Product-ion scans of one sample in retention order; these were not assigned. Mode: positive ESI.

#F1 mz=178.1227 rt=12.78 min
          Product m/z    Relative intensity
             119.0480                   114
             133.0596                    74
             135.0934                    99
             138.0910                    83
             150.1040                    74
             159.0946                    83
             178.1242                   999

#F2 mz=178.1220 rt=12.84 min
          Product m/z    Relative intensity
             119.0439                   108
             129.0623                    61
             132.9900                    40
             137.0966                    58
             145.0650                    61
             160.0824                    43
             161.9727                    45
             178.1256                   999

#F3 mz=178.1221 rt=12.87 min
          Product m/z    Relative intensity
              96.0883                   105
             101.0052                    78
             119.0471                   107
             120.0342                    75
             120.0551                   107
             138.1020                    41
             146.0755                    44
             149.0677                    95
             149.1063                    53
             150.1156                    83
             161.1085                    92
             162.1095                    66
             178.1247                   999

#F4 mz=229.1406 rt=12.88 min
          Product m/z    Relative intensity
              90.9755                    80
             116.9482                    46
             119.9737                   300
             142.9875                    28
             146.0959                    55
             147.9502                    59
             149.0771                    44
             159.9615                    42
             163.9645                   190
             170.0442                    46
             173.0713                    44
             181.9763                    70
             186.9815                   266
             187.0179                    40
             188.1144                    32
             189.1136                    42
             212.1332                    36
             229.1412                   999

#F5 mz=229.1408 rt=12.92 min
          Product m/z    Relative intensity
             117.9554                    39
             119.9724                    60
             135.9592                    45
             141.9854                    34
             142.9916                    31
             163.9666                   202
             165.9626                    39
             169.9530                    26
             172.0630                    29
             175.1171                    54
             181.9750                    33
             186.9749                   105
             187.0626                    31
             189.0866                    40
             189.1140                    50
             204.9872                    37
             213.1254                    31
             229.1400                   999

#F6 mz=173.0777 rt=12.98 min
          Product m/z    Relative intensity
              86.0584                    68
              90.9687                    46
             102.0550                    74
             130.0611                   177
             133.9771                    61
             148.9717                    38
             154.1193                    74
             161.0341                    71
             171.1108                   107
             173.0769                   999

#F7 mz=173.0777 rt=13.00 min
          Product m/z    Relative intensity
             113.0683                    85
             130.0611                   162
             143.0721                    38
             173.0761                   999

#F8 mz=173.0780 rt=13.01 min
          Product m/z    Relative intensity
             130.0342                    51
             130.0579                   102
             131.0687                    43
             133.0724                    53
             147.0882                    53
             173.0771                   999

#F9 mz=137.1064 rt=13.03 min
          Product m/z    Relative intensity
             112.0093                    88
             137.1054                   999

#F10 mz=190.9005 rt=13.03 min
          Product m/z    Relative intensity
              83.0065                   403
             109.0737                   306
             124.0614                   355
             133.0688                   548
             133.9652                   355
             133.9878                   193
             134.0581                   193
             134.0932                   403
             145.0710                   387
             148.0841                   725
             149.9320                   322
             150.1052                   451
             167.9025                   580
             172.0857                   435
             173.0783                   258
             185.9625                   483
             190.9023                   999

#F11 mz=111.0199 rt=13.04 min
          Product m/z    Relative intensity
              78.9975                   225
              88.0054                   999
              97.0087                   683
             106.0133                   466
             107.0107                   158

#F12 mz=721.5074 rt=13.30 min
          Product m/z    Relative intensity
             133.1060                    14
             184.0751                    16
             311.8867                    14
             361.2717                    17
             364.2611                    24
             495.2656                    31
             551.3229                    15
             588.5323                    19
             607.3961                    16
             663.4532                    31
             685.4346                   999
             686.4380                   109
             703.4423                    20
             718.4444                    22
             718.5865                    14
             719.4742                    15
             719.5559                    19
             721.5161                    74

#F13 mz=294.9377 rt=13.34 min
          Product m/z    Relative intensity
              90.9767                   274
             158.9638                   472
             172.0800                    61
             184.0245                    79
             190.0975                   101
             206.1133                   115
             208.1454                    83
             226.9516                   999
             229.9495                   177
             238.1179                    94
             254.1422                    72
             255.0942                    69
             255.1448                   123
             272.9721                    87
             277.2358                    94
             293.1307                    79
             293.2127                   148
             293.3058                   119

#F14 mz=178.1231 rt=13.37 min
          Product m/z    Relative intensity
              96.0801                   100
             119.0460                   320
             120.0537                    60
             135.0923                   111
             136.0851                    65
             137.1021                    38
             147.0771                    60
             154.9643                    51
             178.1244                   999

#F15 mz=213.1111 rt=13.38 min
          Product m/z    Relative intensity
             130.0846                   145
             157.0713                    55
             173.0961                   141
             211.1353                    90
             213.1100                   999

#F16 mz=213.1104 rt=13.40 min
          Product m/z    Relative intensity
              99.0427                    47
             130.0865                    61
             146.1080                    53
             163.9946                    40
             170.0692                    58
             170.1875                    58
             173.0849                    92
             213.1130                   999

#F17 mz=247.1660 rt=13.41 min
          Product m/z    Relative intensity
              80.9465                   105
             124.0866                   800
             148.0867                   210
             160.9428                    94
             163.9756                   169
             165.0956                    90
             174.1004                    60
             176.0942                    90
             186.0474                    98
             187.0926                    60
             192.0737                    64
             204.9940                    75
             205.1540                    90
             206.1333                   150
             230.1231                    86
             230.8947                    86
             232.8932                    98
             247.1624                   999

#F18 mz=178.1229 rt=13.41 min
          Product m/z    Relative intensity
             119.0528                   213
             131.0672                   152
             136.0806                   304
             137.1062                   152
             138.0977                    96
             139.0758                    87
             160.0782                   195
             162.0632                   104
             162.0962                    70
             163.1148                   165
             178.1240                   999

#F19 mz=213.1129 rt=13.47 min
          Product m/z    Relative intensity
             119.0615                    93
             130.0868                   162
             133.0227                    53
             171.9188                    57
             173.0937                   211
             195.0226                   110
             213.1139                   999

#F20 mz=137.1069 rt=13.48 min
          Product m/z    Relative intensity
             117.9562                    81
             137.1054                   999

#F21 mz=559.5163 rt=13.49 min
          Product m/z    Relative intensity
             120.9893                    19
             190.0196                    13
             219.0973                    19
             221.0450                    20
             223.0578                    19
             236.2418                    16
             282.9776                    19
             362.9988                    16
             369.8674                    14
             420.8647                    15
             476.9819                    16
             489.0988                    17
             512.0383                    17
             557.3110                    15
             557.3765                    16
             557.4285                    15
             557.5041                    20
             559.5166                   999

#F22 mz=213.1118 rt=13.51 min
          Product m/z    Relative intensity
             130.0861                    33
             170.1281                    56
             171.0527                    33
             186.1017                    67
             194.9379                    49
             198.1144                    61
             213.1099                   999

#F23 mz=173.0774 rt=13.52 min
          Product m/z    Relative intensity
              89.0708                    40
             106.9494                    25
             114.0301                    49
             130.0586                    91
             158.0911                    44
             173.0770                   999

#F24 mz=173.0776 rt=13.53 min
          Product m/z    Relative intensity
             130.0593                   380
             134.0846                    97
             173.0782                   999

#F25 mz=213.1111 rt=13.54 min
          Product m/z    Relative intensity
             131.0888                    51
             139.9544                    51
             145.0843                    47
             173.0936                    51
             199.1009                    40
             213.1120                   999

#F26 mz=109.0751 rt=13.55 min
          Product m/z    Relative intensity
              97.0103                    77
              98.5120                    61
             109.0746                   999

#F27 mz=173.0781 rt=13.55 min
          Product m/z    Relative intensity
             130.0306                    36
             130.0588                    65
             131.0824                    43
             133.9315                    66
             134.0688                    38
             156.0757                    47
             157.0674                    38
             173.0784                   999

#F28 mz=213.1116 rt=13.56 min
          Product m/z    Relative intensity
              96.0769                    23
             124.0827                    27
             130.0864                   138
             153.0783                    47
             157.0604                    43
             171.1937                    35
             195.1185                    41
             198.0974                    37
             213.1112                   999

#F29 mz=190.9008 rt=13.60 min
          Product m/z    Relative intensity
              95.0632                   592
             123.9716                   449
             133.0580                   408
             134.0674                   428
             134.0955                   388
             147.0115                   224
             147.0891                   510
             148.0846                   734
             149.1095                   612
             150.0584                   592
             152.0811                   428
             162.1339                   734
             167.9594                   571
             190.8973                   999

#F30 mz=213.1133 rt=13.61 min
          Product m/z    Relative intensity
              81.0708                    65
             111.0898                    78
             130.0807                    65
             130.1087                    59
             131.0904                    49
             171.0939                    30
             174.1000                    70
             190.9084                    54
             194.0630                    62
             213.1103                   999

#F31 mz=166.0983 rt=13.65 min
          Product m/z    Relative intensity
              80.9477                    38
             121.9715                    82
             124.0873                   286
             125.0506                    55
             125.0684                   137
             125.0916                   159
             148.0830                    55
             149.0880                   103
             150.1312                    53
             151.0117                    65
             166.0989                   999

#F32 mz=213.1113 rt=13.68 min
          Product m/z    Relative intensity
             130.0869                   175
             160.1040                    82
             172.0695                    82
             172.0923                    93
             188.9337                   136
             195.1278                    86
             213.1107                   999

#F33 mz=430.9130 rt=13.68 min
          Product m/z    Relative intensity
              80.9482                   281
             136.9828                   124
             156.9456                   101
             158.9615                   272
             176.8824                    97
             217.9340                    92
             226.9497                   999
             227.1173                   120
             234.0552                    97
             249.2385                   230
             250.9606                   138
             268.0863                    97
             303.2006                   110
             317.9642                   138
             372.3010                   110
             390.9824                    97
             428.3054                   180
             429.3107                   147

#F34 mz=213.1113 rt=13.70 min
          Product m/z    Relative intensity
             114.0159                    83
             125.1077                    53
             130.0855                   151
             172.0760                    58
             195.1292                    58
             198.0893                    35
             213.1112                   999

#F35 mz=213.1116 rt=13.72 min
          Product m/z    Relative intensity
             171.0064                    43
             184.1384                    53
             198.0949                    58
             213.1142                   999

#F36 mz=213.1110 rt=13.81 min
          Product m/z    Relative intensity
              83.0828                    64
              97.1044                    64
             130.0856                   177
             171.0476                    68
             172.0834                    33
             173.0958                    57
             213.1147                   999

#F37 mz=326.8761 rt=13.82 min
          Product m/z    Relative intensity
              90.9766                   999
             136.0860                    78
             158.9628                   539
             188.9108                    83
             189.0064                    72
             190.9657                   107
             208.9106                    69
             233.8967                    81
             243.8873                   104
             256.8684                   107
             258.9048                    98
             261.9011                    92
             276.9041                    83
             279.9033                   164
             281.8964                   101
             284.9103                   101
             286.0822                    92
             325.2390                    75

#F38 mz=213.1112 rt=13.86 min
          Product m/z    Relative intensity
             142.0749                    88
             153.1045                    91
             155.0187                    70
             171.0965                    84
             179.1036                    60
             198.0909                    49
             213.1124                   999

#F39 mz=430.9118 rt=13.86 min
          Product m/z    Relative intensity
              90.9771                   309
              91.9786                    61
             102.0737                    77
             106.0914                   108
             118.1218                    63
             158.9628                   243
             185.8905                    63
             226.9491                   999
             352.9919                    77
             362.9250                   106
             370.2704                    79
             388.8657                    71
             395.3120                    66
             428.2346                    61
             428.3073                    98
             429.2367                    90
             429.2819                   206
             429.3178                    58

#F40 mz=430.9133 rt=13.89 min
          Product m/z    Relative intensity
              90.9774                   349
             158.9635                   113
             174.9792                   132
             177.0882                   160
             178.0858                    94
             216.9203                    94
             226.9511                   999
             228.9528                   113
             296.9020                    94
             299.1088                   137
             361.0612                   137
             362.9404                   141
             365.1240                    90
             398.9448                    99
             401.2873                   137
             428.3059                   137
             429.3095                   420
             429.3764                    94

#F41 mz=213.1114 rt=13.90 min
          Product m/z    Relative intensity
             130.0577                   107
             130.0853                   188
             155.0893                   102
             172.0729                    81
             173.0968                    70
             180.1428                    60
             184.0838                    81
             195.1283                    99
             198.0923                   117
             213.1126                   999

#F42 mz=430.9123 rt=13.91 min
          Product m/z    Relative intensity
              90.9749                    57
             101.0709                    46
             158.9211                    57
             158.9643                   252
             162.0548                    68
             184.8887                    48
             196.0679                    53
             214.0599                    53
             226.9507                   999
             227.9532                    61
             288.9891                    48
             296.0792                    55
             362.9109                    90
             362.9934                    90
             428.2700                    50
             429.2910                   114
             429.3198                   177
             429.3824                    94

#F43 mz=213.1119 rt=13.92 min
          Product m/z    Relative intensity
             130.0877                   238
             154.0572                    46
             155.0744                    45
             157.0850                    48
             195.1257                    46
             213.1158                   999

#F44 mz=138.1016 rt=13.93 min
          Product m/z    Relative intensity
              95.0636                   274
              96.0735                   161
             109.0828                   274
             110.0985                   137
             138.1013                   999

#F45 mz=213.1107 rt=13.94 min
          Product m/z    Relative intensity
             100.0387                    57
             173.0956                    98
             175.9715                    63
             197.0834                    68
             213.1147                   999

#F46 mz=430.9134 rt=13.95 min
          Product m/z    Relative intensity
              90.9754                   244
             126.0907                    65
             158.9650                   163
             161.0184                    69
             162.9924                    69
             210.9392                    48
             216.9178                    43
             226.9225                    67
             226.9509                   999
             294.9426                   129
             307.9304                    72
             348.9413                    55
             370.9813                    46
             373.9823                    81
             428.1440                    55
             428.3098                   242
             428.9929                    60
             429.3193                   261

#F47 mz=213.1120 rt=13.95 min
          Product m/z    Relative intensity
             101.0713                    46
             129.0465                    39
             172.0677                    70
             173.0951                    94
             173.1177                    37
             213.1119                   999

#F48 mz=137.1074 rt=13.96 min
          Product m/z    Relative intensity
              96.9411                    65
             109.0757                   138
             122.0678                   129
             127.9742                    58
             135.0977                   111
             137.1053                   999

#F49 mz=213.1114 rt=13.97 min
          Product m/z    Relative intensity
             130.0625                    65
             130.0887                    27
             153.0919                    31
             164.0354                    65
             167.9731                    57
             173.0934                    86
             180.0942                    41
             196.1337                    53
             213.1136                   999

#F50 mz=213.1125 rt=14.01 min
          Product m/z    Relative intensity
             130.0837                    33
             145.0805                    50
             173.0835                    23
             213.1127                   999

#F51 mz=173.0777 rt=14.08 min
          Product m/z    Relative intensity
             104.0075                    29
             127.1318                    36
             130.0585                   110
             133.9783                    37
             171.0592                    37
             173.0768                   999

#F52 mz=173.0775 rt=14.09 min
          Product m/z    Relative intensity
              90.9759                    29
             101.0696                    59
             130.0592                   104
             131.0627                    71
             173.0771                   999

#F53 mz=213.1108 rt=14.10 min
          Product m/z    Relative intensity
             130.0878                    61
             173.0933                    54
             192.9875                    65
             196.9404                    68
             213.1125                   999

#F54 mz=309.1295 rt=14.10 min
          Product m/z    Relative intensity
             107.9695                   116
             124.0878                    58
             156.0744                   106
             162.9986                   130
             171.1374                   164
             182.0877                    92
             213.1358                   111
             240.9613                   106
             241.1138                   116
             242.0558                   135
             262.8864                    82
             274.0863                    77
             306.9873                    72
             307.1290                    97
             307.1594                   183
             309.1329                   999

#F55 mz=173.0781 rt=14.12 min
          Product m/z    Relative intensity
              91.9799                    52
             130.0594                    33
             173.0785                   999

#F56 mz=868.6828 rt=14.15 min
          Product m/z    Relative intensity
             146.9798                    24
             226.9501                    23
             310.3070                    20
             532.6855                    21
             599.5194                    18
             745.4783                    21
             746.4849                    24
             796.5161                    36
             804.5536                    32
             805.5511                    22
             812.6787                    17
             823.4147                    17
             865.5262                    35
             865.8469                    61
             866.4420                    20
             866.5722                    25
             866.6991                    29
             868.6874                   999

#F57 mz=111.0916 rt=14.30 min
          Product m/z    Relative intensity
              97.0123                    98
              98.0011                    69
              98.9157                   130
             106.0183                   138
             109.1330                    83
             111.0891                   999

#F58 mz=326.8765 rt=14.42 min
          Product m/z    Relative intensity
              90.9555                   120
              90.9786                   989
             105.0037                   186
             118.9714                   141
             133.9727                   141
             140.0692                   156
             158.9362                   256
             158.9646                   999
             160.9532                   115
             186.2283                   241
             230.8845                   191
             231.8634                   135
             233.8963                   120
             235.8951                   146
             256.1379                   171
             261.8966                   351
             279.9099                   387
             287.1191                   120

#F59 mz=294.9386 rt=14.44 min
          Product m/z    Relative intensity
              90.9766                   999
              91.0747                   102
             158.9640                   468
             159.0646                   120
             159.9710                    81
             190.0190                    77
             211.9462                   102
             214.1001                    74
             226.9353                   229
             229.2399                    81
             231.1246                   127
             236.1585                    77
             237.1206                   130
             251.0255                    98
             254.1404                   169
             278.1450                   123
             293.1538                   186
             293.2170                   165

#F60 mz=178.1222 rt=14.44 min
          Product m/z    Relative intensity
             101.0689                    73
             104.8471                    70
             119.0473                    63
             120.0809                    79
             126.0914                   104
             134.1009                    89
             135.0888                   133
             135.9234                    60
             137.0595                    92
             137.1012                    73
             138.0972                   117
             139.1215                    79
             161.1069                    73
             162.0902                   114
             178.1241                   999

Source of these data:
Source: Mus musculus
Acquired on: maXis
Sample: health: autism spectrum disorder model
Title: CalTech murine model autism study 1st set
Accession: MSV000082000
